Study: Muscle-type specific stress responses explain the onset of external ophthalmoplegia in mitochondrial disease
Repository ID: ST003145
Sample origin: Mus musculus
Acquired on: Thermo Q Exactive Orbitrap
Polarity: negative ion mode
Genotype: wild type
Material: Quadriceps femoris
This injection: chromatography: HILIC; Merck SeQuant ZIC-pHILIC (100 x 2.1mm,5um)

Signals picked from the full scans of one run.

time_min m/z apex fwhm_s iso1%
18.72 156.949 2.3e5 13 -
18.76 59.014 3.6e6 18 -
18.82 100.041 2.3e5 8 -
18.88 136.950 2.0e5 7 -
18.94 84.009 1.4e6 107 -
18.96 74.025 2.9e5 17 -
18.98 60.998 1.8e6 12 -
18.98 60.009 1.2e6 10 -
19.00 89.003 3.1e5 16 -
19.02 115.040 2.7e5 14 -
19.06 61.006 6.5e6 4 -
19.06 120.973 2.9e5 13 -
19.08 143.108 3.5e5 14 -
19.16 101.025 4.4e5 107 -
19.16 91.669 2.1e5 6 -
19.24 59.014 3.4e6 11 -
19.24 85.030 2.8e5 30 -
19.26 61.018 4.4e5 39 -
19.30 59.997 2.7e5 23 -
19.32 96.970 1.7e6 41 -
19.34 59.985 4.1e5 71 -
19.38 60.987 1.2e6 10 -
19.38 115.040 2.1e5 6 -
19.40 60.997 2.1e6 7 -
19.40 117.020 2.0e5 12 -
19.44 60.980 4.3e6 8 -
19.44 103.041 4.3e5 26 -
19.48 61.006 8.6e6 19 -
19.48 60.990 4.0e6 11 -
19.52 59.014 3.5e6 13 -
19.56 94.993 1.0e6 114 -
19.56 101.061 4.2e5 66 -
19.64 143.108 3.0e5 14 -
19.66 61.006 8.6e6 7 -
19.66 60.021 3.6e5 65 -
19.72 90.972 3.6e5 89 -
19.74 61.005 7.1e6 5 -
19.74 237.124 3.3e5 30 -
19.74 62.013 2.8e5 7 -
19.76 115.040 2.9e5 20 -
